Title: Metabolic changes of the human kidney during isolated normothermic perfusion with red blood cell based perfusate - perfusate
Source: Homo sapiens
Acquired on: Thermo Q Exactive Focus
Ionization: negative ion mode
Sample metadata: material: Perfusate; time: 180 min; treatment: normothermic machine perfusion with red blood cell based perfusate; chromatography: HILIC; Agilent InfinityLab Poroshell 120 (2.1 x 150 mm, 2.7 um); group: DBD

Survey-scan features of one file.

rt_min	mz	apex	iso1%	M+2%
8.11	271.103	1.7e5	-	-
8.11	237.076	1.6e5	-	-
8.11	72.993	3.0e4	-	-
8.12	257.087	3.1e4	-	-
8.13	156.912	5.9e4	-	-
8.14	119.070	3.3e4	-	-
8.14	375.168	3.0e4	-	-
8.15	119.000	4.0e4	-	-
8.16	125.900	6.1e4	-	-
8.16	305.996	3.1e4	-	-
8.16	75.009	2.1e5	-	-
8.16	220.048	1.8e5	-	-
8.16	376.164	1.1e5	-	-
8.18	278.092	4.3e4	-	-
8.18	181.008	4.1e4	-	-
8.19	163.061	2.3e5	-	-
8.19	160.061	1.0e5	-	-
8.19	286.047	2.9e4	-	-
8.19	299.007	1.4e5	-	-
8.19	323.095	7.8e4	-	-
8.20	306.993	1.1e5	-	-
8.21	207.068	7.5e4	-	-
8.21	125.900	6.2e4	-	-
8.21	221.049	3.6e4	-	-
8.21	266.088	2.2e5	-	-
8.21	71.014	1.7e5	-	-
8.21	361.134	1.6e5	-	-
8.21	119.001	3.0e4	-	-
8.22	246.071	1.1e5	-	-
8.22	116.035	6.0e4	-	-
8.22	119.069	3.8e4	-	-
8.22	292.114	4.7e4	-	-
8.22	245.971	3.0e4	-	-
8.23	263.074	1.4e5	-	-
8.23	178.944	3.2e4	-	-
8.24	229.119	1.4e5	12	-
8.25	71.014	1.5e5	-	-
8.25	363.150	1.1e5	-	-
8.25	326.108	4.9e4	-	-
8.26	328.124	1.7e5	-	-
8.26	308.098	6.1e4	-	-
8.27	310.114	1.6e5	15	-
8.27	243.096	4.3e4	-	-
8.27	203.053	1.5e5	-	-
8.27	138.860	4.6e4	-	-
8.27	227.960	3.1e4	-	-
8.28	227.077	2.2e5	-	-
8.28	125.900	5.5e4	-	-
8.28	181.137	5.6e4	-	-
8.28	119.070	3.9e4	-	-
8.29	71.014	1.4e5	-	-
8.30	312.165	3.9e4	-	-
8.30	287.077	3.2e4	-	-
8.31	242.096	2.0e5	-	-
8.31	373.140	8.7e4	-	-
8.31	375.058	5.2e4	-	-
8.31	239.030	4.1e4	-	-
8.32	279.089	1.6e5	-	-
8.32	468.157	4.8e4	-	-
8.32	181.006	4.5e4	-	-
8.33	432.136	3.7e4	-	-
8.33	399.127	3.1e4	-	-
8.33	310.150	2.9e4	-	-
8.35	119.000	3.8e4	-	-
8.36	181.135	4.3e4	-	-
8.36	346.149	8.8e4	-	-
8.36	125.900	5.5e4	-	-
8.37	215.128	5.4e4	-	-
8.37	284.048	1.1e5	-	-
8.37	186.060	8.7e4	-	-
8.38	71.014	1.2e5	-	-
8.39	119.001	3.3e4	-	-
8.39	165.075	2.1e5	-	-
8.39	127.076	8.1e4	-	-
8.39	141.067	7.1e4	-	-
8.39	147.045	4.0e4	-	-
8.40	365.119	5.8e4	-	-
8.41	181.008	3.2e4	-	-
8.41	367.135	1.5e5	15	-
8.42	838.836	1.2e5	-	-
8.42	125.900	4.6e4	-	-
8.44	119.070	2.8e4	-	-
8.46	125.900	5.4e4	-	-
8.49	348.040	4.2e4	-	-
8.54	125.900	5.7e4	-	-
8.55	305.100	3.6e4	-	-
8.56	144.066	3.1e4	-	-
8.57	173.045	5.1e4	-	-
8.57	119.070	3.1e4	-	-
8.57	346.992	2.9e4	-	-
8.57	162.893	2.8e4	-	-
8.60	155.874	6.1e4	-	-
8.60	214.047	4.8e4	-	-
8.62	187.072	1.5e5	-	-
8.63	171.077	4.0e4	-	-
8.65	250.068	2.9e4	-	-
8.68	125.900	4.7e4	-	-
8.68	119.001	3.4e4	-	-
8.68	270.034	2.8e4	-	-
8.69	173.056	1.0e5	-	-
8.70	140.986	8.9e4	-	-
8.72	125.900	4.6e4	-	-
8.75	157.872	3.4e4	-	-
8.75	186.017	3.1e4	-	-
8.77	180.956	4.1e4	-	-
8.78	125.900	5.1e4	-	-
8.79	118.927	3.6e4	-	-
8.83	201.113	4.3e4	-	-
8.83	149.047	3.5e4	-	-
8.85	125.900	5.3e4	-	-
8.86	149.047	4.5e4	-	-
8.86	490.168	3.7e4	-	-
8.86	285.085	3.5e4	-	-
8.87	299.070	3.6e4	-	-
8.88	137.035	8.0e4	-	-
8.90	306.130	3.7e4	-	-
8.90	364.055	3.4e4	-	-
8.91	119.001	3.2e4	-	-
8.91	144.045	3.1e4	-	-
8.92	96.986	6.1e4	-	-
8.93	125.900	4.1e4	-	-
8.94	98.967	6.2e4	-	-
8.94	177.096	5.7e4	-	-
8.94	178.072	3.3e4	-	-
8.95	158.061	5.3e4	-	-
8.96	140.986	8.9e4	-	-
8.98	216.853	3.9e4	-	-
9.01	287.081	9.3e4	-	-
9.01	328.106	4.5e4	-	-
9.01	125.900	3.7e4	-	-
9.03	214.021	4.7e4	-	-
9.03	154.965	1.6e5	-	-
9.05	150.039	7.4e4	-	-
9.07	119.001	3.2e4	-	-
9.07	149.047	8.0e4	-	-
9.07	330.122	4.5e4	-	-
9.07	119.069	3.7e4	-	-
9.07	244.031	3.2e4	-	-
9.08	339.092	8.5e4	15	-
9.08	243.135	5.7e4	-	-
9.08	306.086	4.6e4	-	-
9.08	434.115	3.3e4	-	-
9.08	230.046	3.8e4	-	-
9.08	125.900	3.8e4	-	-
9.09	140.986	9.2e4	-	-
9.13	119.070	3.6e4	-	-
9.14	176.983	7.7e4	-	-
9.16	140.986	9.6e4	-	-
9.18	402.088	1.0e5	-	-
9.19	399.114	4.7e4	-	-
9.19	119.069	3.8e4	-	-
9.22	119.000	3.9e4	-	-
9.24	140.986	9.8e4	-	-
9.24	114.019	3.6e4	-	-
9.25	119.070	3.9e4	-	-
9.25	375.069	3.7e4	-	-
9.25	209.041	3.5e4	-	-
9.30	292.114	6.9e4	-	-
9.31	218.103	3.2e4	-	-
9.32	125.900	2.9e4	-	-
9.35	333.087	3.1e4	-	-
9.42	119.000	4.1e4	-	-
9.44	125.900	3.1e4	-	-
9.44	283.078	2.8e4	-	-
9.45	276.054	5.0e4	-	-
9.46	265.044	1.1e5	13	-
9.46	198.074	4.4e4	-	-
9.46	383.122	3.0e4	-	-
9.47	202.048	5.6e4	-	-
9.47	135.030	2.9e4	-	-
9.47	117.075	8.2e4	-	-
9.48	262.069	1.2e5	-	-
9.48	467.152	1.0e5	-	-
9.48	163.040	3.5e4	-	-
9.49	131.037	6.8e4	-	-
9.49	206.010	4.0e4	-	-
9.52	229.119	2.0e5	-	-
9.52	126.003	8.0e4	-	-
9.52	411.093	6.8e4	-	-
9.52	271.004	3.2e4	-	-
9.53	140.986	1.0e5	-	-
9.55	125.010	4.1e4	-	-
9.56	310.008	2.9e4	-	-
9.57	135.045	4.4e4	-	-
9.59	140.986	1.0e5	-	-
9.59	135.030	4.2e4	-	-
9.60	105.019	2.2e5	-	-
9.62	142.975	3.1e4	-	-
9.62	125.900	2.9e4	-	-
9.62	187.097	2.5e5	-	-
9.62	115.059	4.6e4	-	-
9.62	225.015	3.2e4	-	-
9.65	105.019	2.4e5	-	-
9.66	91.003	5.2e4	-	-
9.66	140.971	3.1e4	-	-
9.67	135.029	7.2e4	-	-
9.68	105.019	2.5e5	-	-
9.69	332.083	2.3e5	-	-
9.70	196.059	4.3e4	-	-
9.72	208.934	3.3e4	-	-
